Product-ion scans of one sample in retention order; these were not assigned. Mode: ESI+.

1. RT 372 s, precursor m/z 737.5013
437.193 100
737.503 61
438.195 24
323.304 17
324.314 16
118.094 14
438.233 14
184.070 13
717.522 13
321.189 12
536.910 11
155.029 11
592.255 11
306.278 11
320.193 11
241.132 10
341.238 10
254.830 10

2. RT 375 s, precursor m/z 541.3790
270.184 100
272.201 85
271.189 25
273.203 22
274.206 4
185.083 4
282.277 4
271.237 3
75.921 3
127.093 2
134.130 2
208.250 2
171.214 2
178.139 2
294.182 2
345.952 2
210.759 2
281.098 2

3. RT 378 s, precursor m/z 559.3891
272.200 100
288.195 88
270.184 57
273.205 30
271.187 19
289.197 19
159.067 16
271.267 13
172.833 11
366.190 10
325.377 10
55.009 9
162.055 9
260.988 8
263.044 8
269.123 8
292.166 8
223.879 8

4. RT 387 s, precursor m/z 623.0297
623.032 100
540.006 90
290.927 47
455.980 44
541.012 42
477.993 38
86.039 28
142.160 28
122.002 28
428.335 28
551.830 27
522.026 27
206.967 26
201.075 26
247.993 26
153.055 25
309.961 25
499.839 25

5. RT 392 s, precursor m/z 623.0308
623.033 100
540.001 100
477.987 66
558.021 47
455.985 32
478.991 31
368.003 27
331.951 26
354.972 25
339.149 24
253.103 23
351.971 23
290.927 22
185.987 21
223.957 21
289.943 21
290.006 21
430.015 21

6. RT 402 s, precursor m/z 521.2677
351.137 100
379.172 24
205.078 23
356.850 15
104.990 14
320.810 14
361.000 13
241.009 13
261.170 12
352.139 12
334.206 12
183.116 11
371.155 11
217.108 11
377.744 10
98.983 10
149.019 10
521.272 10

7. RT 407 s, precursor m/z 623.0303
540.003 100
623.035 87
310.304 43
558.007 41
393.972 34
455.984 33
475.992 31
620.398 25
477.992 24
285.185 22
331.969 21
415.969 21
232.088 20
290.934 19
86.862 19
288.924 19
540.088 19
267.957 19

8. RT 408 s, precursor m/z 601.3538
601.353 100
357.187 50
211.131 28
212.134 25
267.154 20
358.199 17
98.068 17
95.089 16
216.874 15
89.060 14
291.800 14
479.087 13
390.877 13
540.804 13
327.331 12
328.347 11
85.048 11
187.059 11

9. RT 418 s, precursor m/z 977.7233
327.337 100
328.339 23
325.321 16
673.380 15
151.111 9
179.149 8
695.360 8
327.247 8
332.084 8
353.341 8
303.937 8
513.293 7
330.300 7
330.351 7
329.345 6
586.589 6
874.037 6
331.338 6

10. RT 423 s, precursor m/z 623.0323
623.032 100
540.005 77
327.332 64
477.991 62
393.963 42
206.972 41
415.973 36
558.016 31
455.989 31
541.029 30
311.955 27
198.868 25
346.910 24
382.080 23
476.003 23
229.918 21
333.970 21
351.965 21

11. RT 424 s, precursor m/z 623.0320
540.009 100
623.035 82
477.986 58
415.981 29
558.012 29
327.332 27
478.989 26
393.973 25
455.984 21
286.294 20
77.991 20
127.977 19
84.080 19
298.222 19
370.957 18
251.947 18
443.247 18
285.851 18

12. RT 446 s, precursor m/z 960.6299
455.298 100
527.318 42
456.302 28
528.322 15
457.304 5
529.327 3

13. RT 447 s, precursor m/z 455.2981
455.298 100
267.155 39
130.082 6
369.350 6
151.118 6
239.158 6
249.137 6
223.050 5
119.088 5
452.301 5
203.081 5
114.038 4
136.117 4
214.134 4
236.149 4
245.757 4
146.105 4
265.137 4

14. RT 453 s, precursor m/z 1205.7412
701.409 100
702.414 47
527.318 29
703.416 16
528.322 11
388.313 7
164.093 6
387.312 5
360.284 5
704.415 5
525.398 4
702.523 4
153.131 4
497.354 4
171.143 3
527.149 3
275.113 3
702.633 3

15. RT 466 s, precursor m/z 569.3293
569.331 100
399.199 74
381.263 59
211.130 36
151.038 34
211.055 16
400.199 16
229.067 13
151.067 12
133.085 12
166.924 11
212.059 11
381.186 10
550.293 9
381.149 9
494.375 9
129.055 9
242.289 9

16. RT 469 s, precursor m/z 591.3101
421.183 100
321.249 16
361.149 16
591.303 15
510.388 14
119.015 14
184.075 13
174.053 12
199.011 12
171.134 11
351.218 11
421.272 11
425.395 11
215.104 11
310.348 11
343.236 10
328.158 10
395.138 10

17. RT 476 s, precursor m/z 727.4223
727.420 100
184.071 36
531.276 22
666.472 22
333.124 20
315.102 18
667.470 16
85.030 15
542.497 15
153.126 13
255.223 13
200.171 12
130.054 12
333.182 12
336.262 12
631.568 12
181.166 11
543.486 11

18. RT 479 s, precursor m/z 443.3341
443.332 100
100.074 11
86.097 10
314.998 10
441.071 10
79.052 9
369.171 9
212.250 8
253.182 8
189.022 8
231.949 7
290.945 7
147.113 7
314.145 7
440.416 6
198.963 6
335.272 6
201.145 5

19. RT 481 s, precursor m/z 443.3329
443.333 100
293.207 12
307.953 12
202.908 12
163.980 11
235.135 11
234.118 11
279.138 11
224.105 10
254.284 10
188.126 9
440.416 9
298.308 9
142.986 8
195.088 8
323.154 8
409.172 7
405.173 6

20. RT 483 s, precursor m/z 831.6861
184.072 100
185.071 23
690.642 16
765.381 15
689.651 15
726.544 13
688.728 13
597.433 12
537.393 12
364.119 11
350.797 11
829.670 11
831.685 11
629.103 11
666.483 11
186.079 10
768.591 10
437.346 10

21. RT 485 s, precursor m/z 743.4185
743.418 100
545.257 33
357.113 33
409.293 25
184.074 21
603.535 20
189.072 17
605.547 13
604.534 13
741.423 12
211.130 12
359.119 12
601.528 11
573.283 11
556.352 11
555.357 10
555.465 10
557.353 10

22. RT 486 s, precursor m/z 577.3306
379.171 100
407.201 64
380.172 22
408.202 20
381.176 13
348.218 12
261.152 11
577.331 11
181.160 11
276.154 11
109.113 10
262.029 10
407.261 10
104.993 10
495.299 10
301.074 10
420.888 10
148.110 10

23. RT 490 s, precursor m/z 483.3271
483.328 100
295.188 25
256.260 13
259.112 12
110.076 11
141.072 11
163.147 11
422.211 11
165.092 10
126.091 10
197.067 10
226.038 9
267.175 9
224.055 9
481.475 9
211.125 9
296.185 9
443.307 8

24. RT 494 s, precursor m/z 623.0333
623.029 100
558.005 81
540.002 70
455.977 63
477.980 52
620.360 49
558.045 44
354.953 38
123.117 36
252.275 36
541.000 35
242.973 30
125.984 29
264.265 28
289.943 28
304.884 28
329.964 28
413.980 27

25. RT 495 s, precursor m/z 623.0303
477.991 100
264.266 91
475.989 88
623.023 78
539.999 69
558.010 68
252.269 59
621.413 51
290.935 50
519.241 44
331.956 42
208.887 39
412.985 36
439.243 33
541.000 33
191.850 32
275.098 32
455.992 32

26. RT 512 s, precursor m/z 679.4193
679.419 100
551.330 29
677.406 28
276.125 25
677.465 22
197.886 22
138.054 22
537.487 21
495.250 21
247.046 20
393.279 19
239.238 19
358.152 19
552.334 18
186.085 18
353.264 18
184.076 17
256.146 16

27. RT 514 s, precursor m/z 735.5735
379.282 100
184.072 41
380.284 23
185.075 7
381.289 6
591.538 5
592.535 4
124.998 4
735.569 3
380.348 2
145.996 2

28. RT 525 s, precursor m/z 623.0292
264.267 100
623.032 76
540.010 45
477.996 28
257.075 23
415.985 23
232.982 22
458.000 22
105.981 22
383.251 21
490.291 20
107.910 20
266.989 20
356.963 20
283.260 20
351.954 19
621.489 19
260.166 19

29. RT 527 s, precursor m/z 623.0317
623.030 100
540.009 66
477.990 55
283.258 29
97.105 28
297.872 24
211.087 24
415.980 24
396.945 23
290.064 23
382.259 22
455.980 22
411.984 21
619.356 21
282.322 20
288.005 20
457.985 20
512.663 20

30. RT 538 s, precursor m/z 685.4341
685.433 100
547.470 15
209.122 11
280.259 10
495.219 9
353.281 9
299.208 9
233.007 9
591.539 8
612.388 8
264.273 8
120.963 8
164.967 8
176.113 8
184.072 8
523.476 8
259.212 8
540.578 8

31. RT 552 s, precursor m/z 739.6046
381.299 100
184.074 31
382.299 21
603.535 15
164.007 12
381.362 9
597.480 9
682.501 9
601.514 8
603.239 7
157.127 7
600.495 7
104.103 7
599.499 7
186.084 7
411.182 7
602.538 7
109.102 6

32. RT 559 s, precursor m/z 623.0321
264.266 100
623.028 56
393.973 37
477.984 36
540.010 33
522.426 26
541.015 25
265.272 24
415.969 23
475.984 21
520.007 20
170.964 18
619.466 18
466.192 18
57.944 17
312.955 17
523.421 17
198.986 16

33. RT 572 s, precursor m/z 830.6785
184.073 100
185.077 13
284.002 11
86.093 8
239.103 8
403.240 8
99.082 8
142.087 8
166.098 8
114.102 7
456.174 7
186.077 7
155.079 7
117.097 6
264.266 6
689.664 6
373.354 6
690.672 6

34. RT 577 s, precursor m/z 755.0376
184.073 100
233.172 39
175.130 32
117.090 28
186.122 26
291.215 22
697.472 14
86.097 13
244.165 13
331.240 13
613.498 13
680.479 13
360.242 12
258.162 12
157.120 11
720.758 11
106.861 11
215.150 11

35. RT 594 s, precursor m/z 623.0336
623.029 100
264.270 88
604.601 36
288.198 36
265.273 23
282.278 22
286.174 19
605.596 19
619.581 17
620.377 15
317.937 15
263.731 14
264.326 14
139.037 13
235.179 13
251.256 13
558.021 13
310.313 13

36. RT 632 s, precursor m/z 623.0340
264.269 100
540.009 59
623.031 50
475.993 42
282.279 42
393.963 33
265.270 32
540.996 30
253.116 26
620.362 24
135.118 23
283.295 23
119.084 22
619.474 22
558.026 22
311.950 21
347.251 21
351.949 21

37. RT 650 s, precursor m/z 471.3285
471.329 100
469.373 21
126.091 20
426.293 17
120.042 17
153.003 17
431.410 14
210.998 13
216.049 13
216.918 13
456.375 13
189.015 13
218.100 12
363.794 12
135.081 12
444.862 12
336.985 11
368.369 10

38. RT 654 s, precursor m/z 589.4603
587.546 100
97.102 17
211.088 14
102.053 13
587.457 12
181.155 12
351.151 11
120.970 11
327.339 11
363.169 11
505.344 11
587.401 11
344.227 10
322.276 10
123.045 10
379.277 10
284.280 9
259.199 9

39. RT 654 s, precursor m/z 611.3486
313.181 100
553.391 77
554.397 48
314.188 37
609.339 36
555.388 13
329.171 12
609.513 12
310.306 12
315.181 12
211.224 12
313.251 11
357.005 11
583.369 11
87.046 11
263.203 11
608.588 10
582.414 10

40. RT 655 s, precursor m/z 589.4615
587.554 100
330.326 15
587.332 15
282.270 13
296.228 12
442.170 11
111.140 11
210.193 11
117.087 11
264.267 10
329.243 10
577.383 10
133.064 10
343.148 10
587.636 10
131.036 9
281.262 9
531.485 9

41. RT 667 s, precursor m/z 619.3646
619.369 100
558.013 16
600.625 16
282.271 15
473.011 15
264.271 14
361.239 14
381.001 14
475.991 14
540.016 14
380.330 13
395.963 12
333.012 12
560.507 11
559.511 11
573.369 11
616.593 11
356.956 11

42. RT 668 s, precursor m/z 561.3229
561.322 100
559.516 77
559.378 63
310.305 25
282.277 22
515.311 21
264.270 20
327.340 20
443.521 19
254.135 16
408.188 15
472.211 15
516.329 15
281.313 15
457.276 15
496.246 15
354.967 14
341.195 14

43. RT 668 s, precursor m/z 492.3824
492.383 100
336.800 14
282.272 11
362.279 9
490.231 9
272.801 9
318.790 9
407.819 8
215.789 8
184.945 8
269.819 8
83.080 7
386.370 7
462.957 7
139.112 7
328.252 7
208.884 7
354.805 7

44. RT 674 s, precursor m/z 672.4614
672.459 100
399.319 39
615.502 24
233.174 21
669.926 18
670.357 17
255.166 16
518.539 15
199.890 15
87.045 14
605.389 14
578.529 14
668.610 14
670.436 13
555.877 13
616.577 13
286.183 13
400.342 12

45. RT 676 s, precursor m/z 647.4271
264.268 100
647.432 32
265.275 25
282.277 21
280.257 13
326.212 12
335.173 12
644.513 12
109.104 12
229.214 11
588.546 11
252.269 11
211.067 10
134.015 10
171.136 10
264.209 10
283.128 10
592.368 10

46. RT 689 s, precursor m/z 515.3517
515.354 100
469.304 28
82.946 19
426.793 18
513.806 17
304.259 14
381.796 14
209.039 14
260.172 14
323.157 14
408.790 14
513.491 13
455.265 13
255.258 13
512.491 13
343.814 12
411.270 12
306.194 12

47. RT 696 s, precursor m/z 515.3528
515.352 100
283.262 21
228.138 18
305.124 17
347.269 16
393.286 16
513.415 16
256.260 16
363.794 16
333.019 16
457.379 15
513.446 15
187.898 14
257.266 14
473.272 13
264.266 13
184.064 12
293.081 12

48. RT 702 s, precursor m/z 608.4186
608.418 100
180.092 7
95.083 7
219.095 6
61.044 6
166.095 6
606.569 6
169.113 6
606.416 6
114.051 6
354.286 6
494.242 5
227.073 5
255.226 5
264.273 5
359.208 5
113.096 5
588.386 5

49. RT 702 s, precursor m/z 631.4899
631.488 100
474.310 50
418.249 30
530.375 22
320.230 22
586.432 22
419.249 21
319.225 17
531.371 17
313.289 15
317.206 15
587.425 15
293.212 14
568.943 14
113.138 14
217.782 13
532.372 12
560.483 12

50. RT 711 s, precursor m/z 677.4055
677.403 100
292.301 23
631.398 20
675.520 18
239.231 16
243.118 16
674.511 16
674.687 16
581.965 15
206.894 14
674.640 14
173.110 13
87.040 13
493.229 13
262.254 12
628.389 12
223.127 12
585.365 12

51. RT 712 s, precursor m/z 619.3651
619.364 100
393.975 50
539.998 30
236.231 24
617.516 23
561.485 22
208.111 22
236.912 22
175.130 21
204.133 21
216.920 21
89.062 20
246.983 20
375.244 20
478.060 20
231.147 19
453.222 19
436.012 18

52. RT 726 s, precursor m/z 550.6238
550.623 100
264.265 26
282.283 24
333.228 17
413.000 16
218.918 15
397.130 15
117.090 15
216.922 15
358.982 15
481.299 14
548.532 13
299.303 13
308.318 13
287.182 13
309.185 12
421.698 12
534.553 12

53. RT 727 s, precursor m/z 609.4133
609.413 100
369.199 21
290.287 14
282.270 13
281.298 13
500.142 13
279.175 12
497.261 12
80.945 12
607.328 12
323.018 11
345.031 11
216.915 11
236.992 11
264.264 11
358.730 10
502.960 10
561.383 10

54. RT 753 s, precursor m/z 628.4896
560.501 100
561.505 45
562.506 22
95.981 11
283.042 10
538.750 10
200.960 9
231.124 9
585.383 8
264.290 8
560.347 8
292.194 8
372.245 7
551.010 7
584.979 7
154.987 7
520.289 7
626.316 7

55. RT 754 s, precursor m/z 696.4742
560.500 100
561.502 41
117.092 24
562.493 16
694.406 16
185.075 14
195.060 14
539.036 14
265.157 13
311.168 13
539.602 13
299.146 12
95.083 12
281.205 12
311.306 12
423.339 11
158.026 11
184.891 11

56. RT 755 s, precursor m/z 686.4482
560.501 100
561.501 39
562.509 12
684.926 12
212.065 11
132.005 11
477.215 9
545.717 9
185.194 9
265.257 9
258.182 8
683.434 8
117.088 8
249.159 8
373.880 8
520.257 8
560.616 8
617.496 8

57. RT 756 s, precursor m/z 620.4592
560.503 100
264.269 55
561.503 45
618.598 31
562.513 26
617.389 24
280.200 21
415.971 21
618.155 20
266.275 19
455.988 19
236.241 18
573.354 18
182.869 18
264.300 18
205.044 17
479.981 17
524.948 17

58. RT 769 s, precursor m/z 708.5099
607.389 100
551.329 86
664.457 71
663.452 62
552.333 56
495.266 55
496.269 40
608.391 36
439.201 17
705.434 14
553.331 13
663.532 13
493.218 11
665.458 11
239.109 11
418.290 11
551.398 11
538.376 10

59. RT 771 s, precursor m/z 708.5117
607.390 100
663.454 97
551.328 79
495.266 57
664.452 43
552.331 30
608.399 24
496.271 17
609.396 13
665.458 12
553.338 9
708.505 7
439.206 7
608.269 6
215.151 6
705.474 6
444.799 5
705.223 5

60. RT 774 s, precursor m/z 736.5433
184.073 100
695.449 22
496.282 21
607.392 21
233.175 20
164.006 19
111.080 18
607.407 18
598.467 17
575.501 17
663.454 16
734.571 16
87.038 16
242.287 16
226.952 15
120.967 15
263.239 15
420.397 15

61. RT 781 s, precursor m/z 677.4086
607.389 100
551.326 69
495.266 67
663.448 63
608.391 47
677.406 33
552.324 25
537.392 19
439.202 13
664.457 13
99.084 12
496.268 12
560.497 11
631.401 11
264.270 10
87.047 10
292.343 10
596.820 10

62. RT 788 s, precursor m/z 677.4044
495.261 100
551.325 100
607.388 97
663.454 76
677.404 56
608.388 42
439.202 35
496.269 24
552.329 23
631.403 20
472.331 18
674.607 18
551.429 16
664.444 14
495.319 14
628.000 14
495.780 13
242.836 13

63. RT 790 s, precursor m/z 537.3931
264.268 100
537.392 70
265.270 35
282.276 30
184.890 26
216.918 21
82.969 20
276.157 20
206.890 19
369.277 18
163.017 17
376.922 17
311.291 17
218.916 16
97.098 15
369.212 15
137.137 14
283.284 14

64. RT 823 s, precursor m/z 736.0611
644.012 100
115.036 24
645.018 20
496.503 13
523.990 13
554.757 13
166.159 11
451.882 11
637.342 10
691.350 10
560.865 9
589.738 9
638.884 9
645.468 9
210.923 9
527.733 8
665.068 8
383.851 8

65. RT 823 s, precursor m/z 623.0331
540.004 100
623.030 74
477.990 43
558.014 31
393.972 23
331.951 22
475.984 21
455.993 20
415.975 15
541.000 15
413.973 14
391.970 14
412.977 14
438.282 13
437.858 13
435.981 13
353.961 13
188.951 12

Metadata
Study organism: Homo sapiens
MS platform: maXis
Preparation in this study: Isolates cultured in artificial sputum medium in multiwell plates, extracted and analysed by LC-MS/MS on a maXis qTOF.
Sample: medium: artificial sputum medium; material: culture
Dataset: CF Strains ASM Media
